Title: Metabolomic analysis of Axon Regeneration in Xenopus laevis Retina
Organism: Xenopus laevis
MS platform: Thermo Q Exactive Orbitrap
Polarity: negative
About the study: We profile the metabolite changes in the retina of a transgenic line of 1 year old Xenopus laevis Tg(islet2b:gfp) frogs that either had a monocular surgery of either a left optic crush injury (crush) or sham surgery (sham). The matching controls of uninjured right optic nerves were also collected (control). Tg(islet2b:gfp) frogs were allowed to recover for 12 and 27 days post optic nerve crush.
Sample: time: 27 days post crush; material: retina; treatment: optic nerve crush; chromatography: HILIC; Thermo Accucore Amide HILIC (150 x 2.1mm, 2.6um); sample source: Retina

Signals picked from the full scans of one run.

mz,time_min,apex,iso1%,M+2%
125.872,13.46,1.9e3,-,-
154.880,13.46,1.9e3,-,-
87.718,13.46,1.8e3,-,-
115.003,13.46,1.7e3,-,-
210.842,13.46,1.6e3,-,-
169.928,13.46,1.6e3,-,-
142.896,13.46,1.5e3,-,-
270.065,13.46,1.5e3,-,-
84.950,13.48,3.3e4,-,-
92.927,13.48,1.5e4,-,-
93.007,13.48,9.5e3,-,-
104.953,13.48,7.5e3,-,-
96.921,13.48,2.8e3,-,-
105.959,13.48,2.3e3,-,-
789.430,13.48,1.8e3,-,-
91.011,13.48,1.7e3,-,-
134.894,13.52,6.8e3,-,-
217.860,13.52,2.7e3,-,-
102.956,13.57,1.8e4,-,-
92.927,13.57,1.8e4,-,-
221.852,13.59,2.3e4,-,-
209.833,13.59,8.2e3,-,-
88.003,13.59,2.9e3,-,-
282.067,13.59,1.5e3,-,-
182.022,13.62,4.1e3,-,-
87.713,13.62,2.0e3,-,-
94.924,13.64,1.2e4,-,-
107.993,13.64,8.3e3,-,-
135.970,13.64,6.3e3,-,-
164.838,13.64,4.8e3,-,-
166.915,13.64,3.9e3,-,-
228.994,13.64,3.7e3,-,-
195.805,13.64,2.3e3,-,-
134.894,13.67,1.4e4,-,-
381.160,13.67,1.3e4,-,-
214.135,13.67,8.1e3,-,-
153.868,13.67,7.7e3,-,-
144.922,13.67,4.3e3,-,-
167.836,13.67,3.5e3,-,-
168.912,13.67,3.5e3,-,-
197.038,13.67,3.3e3,-,-
169.833,13.67,3.3e3,-,-
136.891,13.67,3.3e3,-,-
280.070,13.67,3.0e3,-,-
179.841,13.67,2.8e3,-,-
155.865,13.67,2.7e3,-,-
259.050,13.67,2.7e3,-,-
199.035,13.67,2.6e3,-,-
174.094,13.67,2.3e3,-,-
162.902,13.67,2.3e3,-,-
230.007,13.67,2.0e3,-,-
135.894,13.67,2.0e3,-,-
156.056,13.67,2.0e3,-,-
163.988,13.67,2.0e3,-,-
240.005,13.67,1.9e3,-,-
211.973,13.67,1.9e3,-,-
115.003,13.67,1.5e3,-,-
164.835,13.69,3.8e4,-,-
193.815,13.69,3.2e4,-,-
148.006,13.69,7.5e3,-,-
188.897,13.69,7.4e3,-,-
190.894,13.69,5.4e3,-,-
116.927,13.69,5.0e3,-,-
278.073,13.69,2.5e3,-,-
87.714,13.69,1.9e3,-,-
87.716,13.74,1.5e3,-,-
82.971,13.76,3.7e4,-,-
180.972,13.76,3.5e4,-,-
173.091,13.76,3.3e4,-,-
207.836,13.76,3.0e4,-,-
441.681,13.76,2.9e4,-,-
259.816,13.76,2.2e4,-,-
258.047,13.76,2.0e4,-,-
119.034,13.76,2.0e4,-,-
127.000,13.76,1.9e4,-,-
92.927,13.76,1.8e4,-,-
443.678,13.76,1.8e4,-,-
248.960,13.76,1.7e4,-,-
161.841,13.76,1.4e4,-,-
94.924,13.76,1.2e4,-,-
196.811,13.76,1.2e4,-,-
136.861,13.76,1.0e4,-,-
123.901,13.76,9.7e3,-,-
421.227,13.76,9.1e3,-,-
203.799,13.76,8.0e3,-,-
94.989,13.76,7.8e3,-,-
162.841,13.76,7.7e3,-,-
170.943,13.76,7.7e3,-,-
140.912,13.76,7.3e3,-,-
155.873,13.76,6.5e3,-,-
116.003,13.76,5.5e3,-,-
118.000,13.76,5.5e3,-,-
330.964,13.76,5.3e3,-,-
196.946,13.76,5.3e3,-,-
411.653,13.76,4.5e3,-,-
222.080,13.76,4.4e3,-,-
167.931,13.76,4.4e3,-,-
264.935,13.76,4.4e3,-,-
146.965,13.76,3.6e3,-,-
250.112,13.76,3.5e3,-,-
70.945,13.76,3.1e3,-,-
789.448,13.76,2.1e3,-,-
339.200,13.76,2.1e3,-,-
211.831,13.76,2.0e3,-,-
184.019,13.76,1.8e3,-,-
132.867,13.81,1.9e4,-,-
84.950,13.88,1.1e4,-,-
102.956,13.88,6.8e3,-,-
82.971,13.97,3.6e4,-,-
180.972,13.97,1.6e4,-,-
416.609,13.97,2.9e3,-,-
195.805,13.97,2.6e3,-,-
174.955,13.97,2.0e3,-,-
88.003,13.97,1.9e3,-,-
128.932,13.97,1.7e3,-,-
84.950,13.99,2.9e4,-,-
102.956,13.99,2.0e4,-,-
92.927,13.99,1.8e4,-,-
119.034,13.99,1.3e4,-,-
94.989,13.99,7.9e3,-,-
82.971,14.01,3.9e4,-,-
219.855,14.01,2.5e4,-,-
94.924,14.01,1.2e4,-,-
104.953,14.01,6.7e3,-,-
194.988,14.01,4.2e3,-,-
96.959,14.01,3.3e3,-,-
196.946,14.01,3.1e3,-,-
121.943,14.01,2.7e3,-,-
108.901,14.01,2.1e3,-,-
179.841,14.01,1.8e3,-,-
206.944,14.01,1.5e3,-,-
207.836,14.04,3.8e4,-,-
205.839,14.04,3.7e4,-,-
136.862,14.04,3.5e4,-,-
259.816,14.04,3.3e4,-,-
441.682,14.04,2.9e4,-,-
439.685,14.04,2.7e4,-,-
161.841,14.04,1.8e4,-,-
123.901,14.04,1.7e4,-,-
128.959,14.04,1.5e4,-,-
443.679,14.04,1.5e4,-,-
248.961,14.04,1.5e4,-,-
159.844,14.04,1.5e4,-,-
127.000,14.04,1.4e4,-,-
136.861,14.04,1.3e4,-,-
158.846,14.04,1.3e4,-,-
209.833,14.04,1.2e4,-,-
209.068,14.04,1.0e4,-,-
129.975,14.04,9.7e3,-,-
163.839,14.04,8.6e3,-,-
421.227,14.04,8.1e3,-,-
140.912,14.04,7.5e3,-,-
166.832,14.04,6.6e3,-,-
177.844,14.04,6.1e3,-,-
203.799,14.04,6.0e3,-,-
125.899,14.04,5.9e3,-,-
214.135,14.04,5.5e3,-,-
258.819,14.04,5.4e3,-,-
316.948,14.04,5.3e3,-,-
262.976,14.04,5.2e3,-,-
146.965,14.04,5.0e3,-,-
170.943,14.04,4.5e3,-,-
250.112,14.04,4.5e3,-,-
152.883,14.04,4.3e3,-,-
222.080,14.04,3.8e3,-,-
189.857,14.04,3.3e3,-,-
150.941,14.04,2.8e3,-,-
158.990,14.11,6.8e3,-,-
188.897,14.11,6.1e3,-,-
136.891,14.11,6.0e3,-,-
166.915,14.11,5.2e3,-,-
169.833,14.11,4.3e3,-,-
167.836,14.11,4.0e3,-,-
155.865,14.11,3.7e3,-,-
102.956,14.11,3.5e3,-,-
135.894,14.11,3.2e3,-,-
789.410,14.14,2.1e3,-,-
87.714,14.16,1.7e3,-,-
193.815,14.18,3.6e4,-,-
92.006,14.18,2.9e4,-,-
92.927,14.18,2.2e4,-,-
102.956,14.18,1.7e4,-,-
94.924,14.18,1.4e4,-,-
107.993,14.18,7.8e3,-,-
104.953,14.18,7.0e3,-,-
164.838,14.18,6.4e3,-,-
445.676,14.18,5.9e3,-,-
258.819,14.18,5.2e3,-,-
129.975,14.18,5.2e3,-,-
189.931,14.18,4.2e3,-,-
415.647,14.18,3.6e3,-,-
124.006,14.18,3.2e3,-,-
465.719,14.18,3.2e3,-,-
434.580,14.18,2.8e3,-,-
190.928,14.18,2.7e3,-,-
174.955,14.18,2.5e3,-,-
189.857,14.18,2.3e3,-,-
180.899,14.18,2.1e3,-,-
447.672,14.18,1.6e3,-,-
789.428,14.21,1.9e3,-,-
164.836,14.23,3.8e4,-,-
140.912,14.23,6.4e3,-,-
256.822,14.23,5.4e3,-,-
197.802,14.23,4.6e3,-,-
253.827,14.23,4.2e3,-,-
150.886,14.23,3.9e3,-,-
179.841,14.23,3.4e3,-,-
187.860,14.23,3.3e3,-,-
416.609,14.23,3.2e3,-,-
279.867,14.23,3.0e3,-,-
219.845,14.23,2.9e3,-,-
160.915,14.23,2.7e3,-,-
171.870,14.23,2.3e3,-,-
120.927,14.23,2.2e3,-,-
229.884,14.23,1.9e3,-,-
245.947,14.23,1.8e3,-,-
432.582,14.23,1.8e3,-,-
87.715,14.25,1.5e3,-,-
134.894,14.27,9.0e3,-,-
136.891,14.27,3.2e3,-,-
87.715,14.27,2.0e3,-,-
107.993,14.28,8.1e3,-,-
218.817,14.28,1.5e3,-,-
205.839,14.30,3.9e4,-,-
221.852,14.30,3.4e4,-,-
219.855,14.30,3.4e4,-,-
235.084,14.30,3.2e4,10,-
441.681,14.30,3.0e4,-,-
102.956,14.30,2.9e4,-,-
259.816,14.30,2.8e4,-,-
180.972,14.30,2.7e4,-,-
92.927,14.30,2.7e4,-,-
439.684,14.30,2.6e4,-,-
128.959,14.30,2.4e4,-,-
136.862,14.30,2.3e4,-,-
119.034,14.30,1.9e4,-,-
94.924,14.30,1.9e4,-,-
161.841,14.30,1.8e4,-,-
443.679,14.30,1.8e4,-,-
159.844,14.30,1.6e4,-,-
127.000,14.30,1.5e4,-,-
381.160,14.30,1.5e4,28,35
123.901,14.30,1.3e4,-,-
209.833,14.30,1.3e4,-,-
248.961,14.30,1.3e4,-,-
223.849,14.30,1.2e4,-,-
136.861,14.30,1.2e4,-,-
94.989,14.30,1.1e4,-,-
437.688,14.30,1.1e4,-,-
164.838,14.30,1.1e4,-,-
421.227,14.30,1.1e4,-,-
129.975,14.30,1.0e4,-,-
286.081,14.30,9.3e3,19,-
158.846,14.30,9.3e3,-,-
140.912,14.30,9.2e3,-,-
119.946,14.30,9.1e3,-,-
467.716,14.30,9.0e3,-,-
214.135,14.30,8.8e3,-,-
469.713,14.30,8.4e3,-,-
158.990,14.30,8.3e3,-,-
116.003,14.30,7.1e3,-,-
203.799,14.30,7.1e3,-,-
170.944,14.30,6.6e3,-,-
142.909,14.30,6.2e3,-,-
316.948,14.30,6.0e3,-,-
125.899,14.30,5.9e3,-,-
253.827,14.30,5.7e3,-,-
155.873,14.30,5.6e3,-,-
125.898,14.30,5.5e3,-,-
118.930,14.30,5.3e3,-,-
222.080,14.30,5.1e3,-,-
166.832,14.30,5.0e3,-,-
182.022,14.30,5.0e3,-,-
411.653,14.30,5.0e3,-,-
173.084,14.30,4.9e3,-,-
146.965,14.30,4.9e3,-,-
471.710,14.30,4.8e3,-,-
262.976,14.30,4.7e3,-,-
236.096,14.30,4.6e3,-,-
167.931,14.30,4.4e3,-,-
221.053,14.30,4.4e3,-,-
256.994,14.30,4.2e3,-,-
108.901,14.30,4.1e3,-,-
137.008,14.30,3.9e3,-,-
413.650,14.30,3.9e3,-,-
179.902,14.30,3.8e3,-,-
70.945,14.30,3.6e3,-,-
166.834,14.30,3.5e3,-,-
264.935,14.30,3.5e3,-,-
330.964,14.30,3.5e3,-,-
197.038,14.30,3.4e3,-,-
384.936,14.30,3.2e3,-,-
166.836,14.30,3.2e3,-,-
172.941,14.30,3.2e3,-,-
244.985,14.30,3.2e3,-,-
110.898,14.30,3.0e3,-,-
261.813,14.30,3.0e3,-,-
203.844,14.30,2.8e3,-,-
203.947,14.30,2.8e3,-,-
127.896,14.30,2.8e3,-,-
233.918,14.30,2.6e3,-,-
88.003,14.30,2.6e3,-,-
223.798,14.30,2.5e3,-,-
420.603,14.30,2.5e3,-,-
157.871,14.30,2.1e3,-,-
115.003,14.30,2.1e3,-,-
172.867,14.30,2.1e3,-,-
224.077,14.30,2.0e3,-,-
211.831,14.30,1.6e3,-,-
231.931,14.30,1.6e3,-,-
164.836,14.32,3.0e4,-,-
144.923,14.32,1.4e4,-,-
116.927,14.32,1.3e4,-,-
188.897,14.32,1.3e4,-,-
153.868,14.32,1.2e4,-,-
148.006,14.32,1.1e4,-,-
186.103,14.32,9.6e3,-,-
167.836,14.32,9.3e3,-,-
135.970,14.32,8.8e3,-,-
155.865,14.32,8.4e3,-,-
190.894,14.32,8.4e3,-,-
200.119,14.32,7.9e3,-,-
169.833,14.32,7.8e3,-,-
166.915,14.32,6.6e3,-,-
168.912,14.32,5.9e3,-,-
135.894,14.32,5.2e3,-,-
138.859,14.32,4.9e3,-,-
118.000,14.32,4.2e3,-,-
278.073,14.32,4.2e3,-,-
280.070,14.32,4.1e3,-,-
250.112,14.32,4.0e3,-,-
162.902,14.32,2.9e3,-,-
158.938,14.32,2.8e3,-,-
282.067,14.32,2.7e3,-,-
231.071,14.32,2.6e3,-,-
72.942,14.32,2.3e3,-,-
163.988,14.32,2.2e3,-,-
169.928,14.32,1.7e3,-,-
242.002,14.32,1.7e3,-,-
82.971,14.39,4.0e4,-,-
164.835,14.39,3.6e4,-,-
205.839,14.39,3.2e4,-,-
134.865,14.39,3.1e4,-,-
221.852,14.39,2.9e4,-,-
219.855,14.39,2.9e4,-,-
92.006,14.39,2.4e4,-,-
92.927,14.39,2.1e4,-,-
136.862,14.39,2.0e4,-,-
259.816,14.39,2.0e4,-,-
102.956,14.39,1.7e4,-,-
441.682,14.39,1.6e4,-,-
161.841,14.39,1.5e4,-,-
94.924,14.39,1.4e4,-,-
127.000,14.39,1.4e4,-,-
119.034,14.39,1.3e4,-,-
196.811,14.39,1.2e4,-,-
159.844,14.39,1.2e4,-,-
248.961,14.39,1.2e4,-,-
123.901,14.39,1.1e4,-,-
421.227,14.39,1.0e4,-,-
209.833,14.39,9.5e3,-,-
158.846,14.39,8.2e3,-,-
107.993,14.39,7.2e3,-,-
194.988,14.39,6.5e3,-,-
119.946,14.39,6.1e3,-,-
94.989,14.39,6.0e3,-,-
140.912,14.39,5.2e3,-,-
113.988,14.39,4.9e3,-,-
789.432,14.39,1.9e3,-,-
134.894,14.41,2.2e4,-,-
193.815,14.49,3.8e4,-,-
221.852,14.49,2.3e4,-,-
161.841,14.49,1.4e4,-,-
441.682,14.49,1.4e4,-,-
123.901,14.49,1.2e4,-,-
102.955,14.49,6.3e3,-,-
789.458,14.49,1.8e3,-,-
158.846,14.51,4.7e3,-,-
413.650,14.51,3.5e3,-,-
171.870,14.51,2.4e3,-,-
134.894,14.56,3.2e4,-,-
164.836,14.56,2.2e4,-,-
116.927,14.56,1.4e4,-,-
144.923,14.56,1.4e4,-,-
381.160,14.56,1.3e4,-,-
153.868,14.56,1.2e4,-,-
136.861,14.56,1.1e4,-,-
182.022,14.56,9.9e3,-,-
129.975,14.56,9.4e3,-,-
136.891,14.56,8.8e3,-,-
167.836,14.56,7.3e3,-,-
170.943,14.56,7.0e3,-,-
135.970,14.56,6.6e3,-,-
125.899,14.56,5.1e3,-,-
250.112,14.56,4.8e3,-,-
177.844,14.56,4.3e3,-,-
144.034,14.56,3.0e3,-,-
134.865,14.58,3.8e4,-,-
92.006,14.58,3.6e4,-,-
205.839,14.58,3.1e4,-,-
